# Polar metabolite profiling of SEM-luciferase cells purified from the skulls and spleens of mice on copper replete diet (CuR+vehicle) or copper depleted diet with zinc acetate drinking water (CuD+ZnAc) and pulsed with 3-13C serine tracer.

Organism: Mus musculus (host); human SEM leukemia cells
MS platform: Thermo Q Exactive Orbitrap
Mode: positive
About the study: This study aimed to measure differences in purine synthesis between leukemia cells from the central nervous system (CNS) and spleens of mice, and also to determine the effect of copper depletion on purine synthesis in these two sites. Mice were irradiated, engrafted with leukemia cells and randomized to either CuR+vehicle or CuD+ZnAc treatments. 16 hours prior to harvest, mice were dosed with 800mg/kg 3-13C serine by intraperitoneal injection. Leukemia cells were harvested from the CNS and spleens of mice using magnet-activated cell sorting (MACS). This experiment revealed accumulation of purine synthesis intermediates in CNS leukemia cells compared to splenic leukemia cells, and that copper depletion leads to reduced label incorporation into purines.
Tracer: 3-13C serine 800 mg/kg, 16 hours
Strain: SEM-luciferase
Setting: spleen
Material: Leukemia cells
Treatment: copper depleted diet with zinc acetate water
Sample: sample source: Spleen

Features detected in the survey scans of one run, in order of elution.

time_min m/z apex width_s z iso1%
10.62 142.141 9.2e4 29 - -
10.62 956.978 8.7e4 8 - -
10.62 115.086 7.3e4 32 - -
10.64 152.056 4.2e5 14 - -
10.64 524.996 4.1e5 15 - -
10.64 507.930 3.9e5 14 - -
10.64 507.939 3.5e5 14 - -
10.64 933.949 1.8e5 10 - -
10.64 97.027 1.7e5 23 - -
10.64 176.037 1.5e5 14 - -
10.64 935.005 1.5e5 13 - -
10.64 165.050 1.3e5 15 - -
10.64 381.084 1.2e5 50 - -
10.64 671.959 1.2e5 12 - -
10.64 758.537 1.1e5 24 - -
10.64 114.115 8.9e4 16 - -
10.64 129.065 8.8e4 18 - -
10.64 491.003 8.7e4 7 - -
10.66 649.898 1.7e5 16 - -
10.66 567.935 1.6e5 16 - -
10.66 182.077 1.4e5 16 - -
10.66 467.977 1.3e5 12 - -
10.68 391.025 7.6e5 17 1 16
10.68 426.966 6.7e5 22 - -
10.68 164.127 2.8e5 38 - -
10.68 381.063 1.5e5 22 - -
10.68 538.050 1.2e5 9 - -
10.68 185.183 1.1e5 31 - -
10.70 159.039 1.8e5 7 - -
10.70 243.020 1.5e5 17 - -
10.72 177.050 9.3e5 10 - -
10.74 134.044 8.0e5 13 - -
10.74 261.029 2.0e5 14 - -
10.74 684.222 1.7e5 25 - -
10.74 258.162 8.4e4 9 - -
10.74 214.069 8.2e4 26 - -
10.74 382.324 8.0e4 8 - -
10.74 476.277 7.1e4 7 - -
10.76 205.116 3.2e5 12 - -
10.76 247.088 3.0e5 25 - -
10.76 370.033 1.4e5 30 - -
10.76 76.039 1.0e5 20 - -
10.76 247.050 9.2e4 8 - -
10.78 199.032 3.6e5 13 - -
10.78 484.100 1.4e5 58 - -
10.78 192.138 9.2e4 58 - -
10.78 162.091 7.2e4 6 - -
10.80 283.009 1.2e5 15 - -
10.80 463.045 1.1e5 12 - -
10.80 468.361 9.9e4 199 - -
10.80 470.085 9.6e4 13 - -
10.80 378.084 9.5e4 43 - -
10.80 249.066 8.9e4 10 - -
10.80 330.250 8.7e4 36 - -
10.80 148.096 7.0e4 12 - -
10.82 225.013 1.4e5 13 - -
10.82 324.079 8.7e4 17 - -
10.84 472.101 1.6e5 81 - -
10.84 127.038 1.5e5 13 - -
10.84 260.189 1.2e5 21 - -
10.84 234.072 1.2e5 42 - -
10.84 240.239 1.0e5 243 - -
10.84 140.070 8.5e4 8 - -
10.85 360.097 5.7e5 15 - -
10.85 365.050 5.6e5 30 - -
10.85 307.054 4.0e5 17 1 17
10.85 427.073 2.0e5 19 - -
10.85 375.095 2.0e5 14 - -
10.85 386.074 1.6e5 21 - -
10.85 205.153 1.1e5 19 - -
10.87 431.077 1.6e5 13 - -
10.87 196.096 1.2e5 79 - -
10.87 388.126 1.1e5 9 - -
10.87 243.044 9.7e4 12 - -
10.87 284.187 9.1e4 9 - -
10.87 234.144 8.7e4 17 - -
10.87 381.024 8.7e4 10 - -
10.87 204.121 7.7e4 24 - -
10.89 744.050 3.9e5 13 1 32
10.89 118.081 8.4e4 19 - -
10.91 231.007 1.1e5 27 - -
10.91 118.090 1.0e5 36 - -
10.91 198.112 9.1e4 10 - -
10.91 222.146 7.9e4 27 - -
10.91 399.373 7.5e4 55 - -
10.95 181.008 3.1e5 28 - -
10.95 302.232 3.0e5 381 - -
10.95 403.063 1.2e5 42 - -
10.95 230.171 1.0e5 204 - -
10.95 154.086 9.2e4 56 - -
10.95 343.243 9.1e4 24 - -
10.95 155.044 8.2e4 24 - -
10.95 350.289 8.1e4 28 - -
10.95 153.065 7.9e4 9 - -
10.97 305.086 4.5e5 14 - -
10.97 315.068 2.9e5 38 - -
10.97 206.053 1.1e5 45 - -
10.97 118.081 9.7e4 15 - -
10.97 89.107 9.6e4 61 - -
10.97 129.065 9.3e4 37 - -
10.97 242.207 8.6e4 57 - -
10.99 350.140 1.8e5 19 - -
10.99 227.172 8.5e4 24 - -
11.01 119.085 1.4e5 6 - -
11.03 140.994 1.1e5 13 - -
11.05 186.999 2.9e5 19 - -
11.05 327.066 2.5e5 14 - -
11.05 617.664 2.5e5 7 - -
11.05 290.136 1.7e5 15 - -
11.05 542.082 1.3e5 23 - -
11.05 263.080 1.2e5 14 - -
11.05 161.164 9.1e4 76 - -
11.05 181.060 8.8e4 30 - -
11.05 429.063 8.6e4 13 - -
11.05 512.383 7.4e4 23 - -
11.07 618.165 4.8e5 29 - -
11.07 706.050 4.5e5 34 - -
11.07 425.985 4.0e5 14 - -
11.07 706.193 3.9e5 31 - -
11.07 484.247 2.4e5 19 1 33
11.07 198.036 1.8e5 43 - -
11.07 382.111 1.5e5 67 - -
11.07 262.132 1.4e5 15 - -
11.07 560.093 1.3e5 19 - -
11.07 319.051 1.2e5 41 - -
11.07 104.111 1.1e5 38 - -
11.07 489.332 8.3e4 63 - -
11.07 156.174 7.8e4 30 - -
11.07 445.085 7.5e4 13 - -
11.07 120.044 7.1e4 21 - -
11.09 705.907 3.2e5 29 - -
11.09 284.043 2.9e5 16 - -
11.09 705.763 1.7e5 30 - -
11.09 187.180 1.4e5 241 - -
11.09 382.011 1.4e5 12 - -
11.09 823.398 1.1e5 13 2 108
11.09 208.980 1.1e5 22 - -
11.09 118.090 9.8e4 30 - -
11.09 988.492 7.6e4 14 - -
11.09 416.326 7.4e4 20 - -
11.09 234.144 7.4e4 12 - -
11.09 433.014 7.3e4 7 - -
11.11 119.085 1.7e5 20 - -
11.11 142.947 1.6e5 37 - -
11.11 324.045 8.4e4 17 - -
11.13 103.061 1.1e5 26 - -
11.13 162.008 1.1e5 63 - -
11.13 178.070 1.0e5 28 - -
11.13 312.264 7.5e4 24 - -
11.15 192.050 1.8e5 19 - -
11.15 124.112 9.7e4 58 - -
11.15 142.158 8.1e4 21 - -
11.15 365.064 7.7e4 13 - -
11.16 263.069 7.5e4 19 - -
11.18 706.479 2.0e5 38 - -
11.18 249.066 1.1e5 7 - -
11.18 271.219 8.1e4 8 - -
11.20 706.336 3.2e5 29 - -
11.20 618.416 1.8e5 27 - -
11.20 142.141 8.2e4 168 - -
11.20 415.251 7.3e4 10 - -
11.22 617.915 7.3e5 36 - -
11.22 706.623 2.3e5 19 - -
11.22 340.064 1.0e5 7 - -
11.22 291.073 1.0e5 7 - -
11.22 163.111 9.1e4 6 - -
11.22 260.178 9.1e4 24 - -
11.22 366.281 8.4e4 20 - -
11.22 313.053 8.3e4 8 - -
11.22 153.090 7.8e4 12 - -
11.22 356.263 7.8e4 17 - -
11.22 208.095 7.2e4 15 - -
11.24 618.040 6.4e5 26 - -
11.24 617.790 4.5e5 33 2 76
11.24 211.017 1.7e5 12 - -
11.24 255.003 1.6e5 15 - -
11.24 823.732 1.4e5 43 - -
11.24 736.510 9.1e4 30 - -
11.24 209.043 8.7e4 29 - -
11.24 165.113 8.5e4 43 - -
11.24 294.092 7.7e4 8 - -
11.24 415.367 7.6e4 28 - -
11.28 477.056 9.9e4 58 - -
11.28 364.082 9.8e4 12 - -
11.28 174.039 8.6e4 22 - -
11.28 158.044 8.2e4 30 - -
11.30 238.033 4.1e5 13 - -
11.30 174.997 2.3e5 17 - -
11.30 988.091 1.4e5 37 - -
11.30 987.889 9.3e4 19 - -
11.30 193.008 8.3e4 12 - -
11.32 175.143 3.3e5 19 - -
11.32 206.150 1.5e5 30 - -
11.32 768.049 1.3e5 12 - -
11.32 82.013 1.3e5 20 - -
11.32 823.898 1.2e5 13 - -
11.32 127.050 9.3e4 35 - -
11.32 393.271 8.2e4 37 - -
11.32 238.085 7.6e4 13 - -
11.34 141.050 1.4e5 20 - -
11.34 247.050 1.3e5 13 - -
11.34 618.541 1.3e5 31 - -
11.36 195.024 6.5e5 12 - -
11.36 156.990 1.7e5 20 - -
11.36 182.077 1.5e5 20 - -
11.36 160.180 1.3e5 74 - -
11.36 330.250 8.5e4 12 - -
11.36 284.187 8.1e4 49 - -
11.36 212.126 7.4e4 9 - -
11.38 117.113 3.9e5 17 - -
11.38 366.048 2.7e5 16 - -
11.38 236.047 2.0e5 14 - -
11.38 213.034 2.0e5 14 - -
11.38 823.565 1.4e5 40 - -
11.38 363.037 1.3e5 36 - -
11.38 358.081 1.2e5 44 - -
11.38 197.022 9.7e4 6 - -
11.38 140.070 8.8e4 37 - -
11.38 258.162 8.6e4 37 - -
11.40 144.174 7.6e4 14 - -
11.42 207.107 2.6e5 16 - -
11.44 134.966 1.4e5 15 - -
11.46 590.056 4.9e5 13 1 23
11.46 467.968 1.5e5 16 - -
11.46 994.284 1.1e5 9 - -
11.46 287.243 9.4e4 30 - -
11.46 124.112 9.1e4 24 - -
11.46 204.121 8.5e4 21 - -
11.46 188.211 8.4e4 44 - -
11.46 222.146 7.4e4 22 - -
11.48 277.094 2.7e5 12 - -
11.48 433.014 2.4e5 19 - -
11.48 226.068 1.0e5 59 - -
11.48 224.125 9.3e4 44 - -
11.48 120.044 8.9e4 34 - -
11.48 489.936 8.1e4 12 - -
11.49 409.055 1.8e5 17 - -
11.49 307.072 1.3e5 9 - -
11.49 282.123 7.8e4 33 - -
11.49 114.127 7.5e4 7 - -
11.51 410.051 7.9e5 20 1 14
11.51 322.063 7.4e5 15 1 15
11.51 427.063 3.9e5 17 - -
11.51 619.133 2.9e5 10 - -
11.51 616.129 2.3e5 12 - -
11.51 635.107 2.0e5 12 - -
11.51 119.085 1.8e5 10 - -
11.51 411.091 8.5e4 12 - -
11.51 216.156 7.7e4 16 - -
11.51 343.243 7.5e4 30 - -
11.51 296.034 7.0e4 9 - -
11.53 232.077 1.1e5 43 - -
11.53 301.273 7.3e4 10 - -
11.53 230.061 7.2e4 6 - -
11.55 248.071 2.7e5 12 - -
11.55 164.920 1.7e5 16 - -
11.55 264.064 9.3e4 10 - -
11.55 330.250 8.9e4 10 - -
11.57 142.938 3.8e5 15 - -
11.57 993.484 3.2e5 42 - -
11.57 823.397 9.2e4 8 - -
11.57 234.144 8.6e4 36 - -
11.57 271.219 8.5e4 16 - -
11.57 234.072 8.1e4 15 - -
11.57 191.142 7.1e4 9 - -
11.59 308.079 7.6e4 17 - -
11.61 621.035 2.0e5 37 - -
11.61 262.880 2.0e5 13 - -
11.61 350.289 8.1e4 10 - -
11.61 142.158 7.8e4 37 - -
11.63 263.080 4.9e5 14 - -
11.63 215.079 4.0e5 27 - -
11.63 143.081 1.0e5 41 - -
11.63 335.047 1.0e5 19 - -
11.63 183.964 1.0e5 12 - -
11.63 192.050 7.2e4 9 - -
11.65 245.071 2.3e5 14 - -
11.65 621.786 1.9e5 35 - -
11.65 810.568 7.4e4 15 - -
11.67 249.066 4.9e5 14 - -
11.67 259.014 1.0e5 8 - -
11.67 305.039 9.9e4 20 - -
11.67 380.100 9.8e4 16 - -
11.67 370.313 7.3e4 48 - -
11.69 710.188 9.8e5 44 - -
11.69 621.536 6.1e5 26 - -
11.69 621.160 5.0e5 26 2 70
11.69 317.037 4.9e5 28 - -
11.69 357.026 3.6e5 34 - -
11.69 621.908 1.7e5 23 - -
11.69 118.090 8.0e4 5 - -
11.69 364.081 7.2e4 9 - -
11.71 621.410 6.5e5 30 - -
11.71 384.058 6.1e5 15 1 16
11.71 389.013 2.2e5 15 - -
11.71 261.986 1.0e5 7 - -
11.71 994.286 1.0e5 6 - -
11.71 380.318 9.1e4 16 - -
11.71 155.044 8.5e4 137 - -
11.73 709.615 4.1e5 22 1 67
11.73 150.054 7.4e4 22 - -
11.75 465.985 3.2e5 15 - -
11.75 236.994 1.7e5 15 - -
11.75 465.953 1.0e5 8 - -
11.77 297.045 7.5e5 15 1 17
11.77 710.331 7.5e5 42 - -
11.77 215.014 6.7e5 22 - -
11.77 621.285 6.4e5 36 - -
11.77 152.056 2.2e5 22 - -
11.77 604.888 1.4e5 16 - -
11.77 269.021 1.3e5 24 - -
11.77 352.071 1.1e5 19 - -
11.77 356.066 1.1e5 6 - -
11.77 622.036 1.1e5 8 - -
11.77 210.111 9.3e4 111 - -
11.77 162.112 8.5e4 19 - -
11.77 289.971 8.1e4 6 - -
11.77 125.107 7.9e4 8 - -
11.79 524.922 5.4e5 15 - -
11.79 710.475 4.5e5 34 - -
11.79 565.948 4.4e5 16 1 28
11.79 256.024 3.7e5 16 - -
11.79 315.055 3.0e5 14 - -
11.79 528.907 2.1e5 16 - -
11.79 712.044 2.0e5 34 - -
11.79 569.920 2.0e5 15 - -
11.79 274.033 1.7e5 17 - -
11.79 522.898 1.1e5 13 - -
11.79 330.993 1.1e5 12 - -
11.79 118.090 8.3e4 20 - -
11.81 506.926 8.9e5 16 - -
11.81 528.892 2.6e5 16 1 31
11.81 698.939 2.2e5 9 - -
11.81 564.964 2.1e5 14 - -
11.81 828.894 1.4e5 41 - -
11.81 990.893 1.1e5 6 - -
11.81 166.064 9.7e4 12 - -
11.81 85.076 7.7e4 62 - -
11.82 404.987 5.0e5 19 - -
11.82 422.013 4.7e5 20 - -
11.82 97.028 2.0e5 12 - -
11.82 97.027 1.5e5 12 - -
11.82 364.049 9.3e4 16 - -
11.82 292.972 8.4e4 10 - -
11.82 454.998 7.6e4 17 - -
11.84 406.076 4.5e5 12 - -
11.84 325.029 2.1e5 20 - -
11.84 609.905 1.2e5 10 - -
11.84 399.373 8.3e4 7 - -
11.84 204.121 7.7e4 14 - -
11.86 993.283 2.6e5 44 - -
11.86 309.997 1.6e5 14 - -
11.86 244.148 8.3e4 70 - -
11.86 176.994 8.3e4 8 - -
11.86 587.934 8.0e4 9 - -
11.88 993.884 2.2e5 42 - -
11.88 426.966 1.2e5 21 - -
11.88 422.070 1.0e5 9 - -
11.88 224.073 8.7e4 16 - -
11.88 205.153 8.6e4 14 - -
11.88 433.306 7.8e4 34 - -
11.88 201.232 7.2e4 9 - -
11.88 358.351 7.1e4 10 - -
11.90 432.255 8.8e4 307 - -
11.92 365.030 8.5e5 13 1 12
11.92 429.264 2.8e5 185 - -
11.92 228.119 1.1e5 99 - -
11.92 387.012 1.0e5 12 - -
11.92 285.196 9.3e4 19 - -
11.92 287.243 8.3e4 171 - -
11.94 398.974 2.4e5 17 - -
11.94 86.060 1.4e5 59 - -
11.94 214.142 9.8e4 12 - -
11.94 415.251 9.2e4 45 - -
11.94 143.081 8.1e4 6 - -
11.94 209.043 7.2e4 17 - -
11.96 828.560 4.6e5 20 - -
11.96 243.020 1.9e5 24 - -
11.96 345.035 1.4e5 16 - -
11.96 176.102 1.3e5 24 - -
11.96 225.013 1.3e5 19 - -
11.96 177.086 9.3e4 34 - -
11.96 264.064 9.2e4 8 - -
11.96 340.071 7.6e4 12 - -
11.96 258.162 7.5e4 29 - -
11.98 828.226 8.4e5 45 - -
11.98 262.043 5.9e5 24 - -
11.98 396.373 3.0e5 211 - -
11.98 827.725 2.8e5 29 - -
11.98 362.969 1.7e5 20 - -
11.98 823.733 1.6e5 9 - -
11.98 224.089 8.5e4 16 - -
11.98 192.050 8.4e4 20 - -
11.98 174.039 7.2e4 9 - -
12.00 243.959 6.2e5 17 - -
12.00 180.086 5.2e5 54 - -
12.00 322.979 5.1e5 16 - -
12.00 993.684 3.0e5 48 - -
12.00 266.043 1.8e5 13 - -
12.00 712.187 1.5e5 27 - -
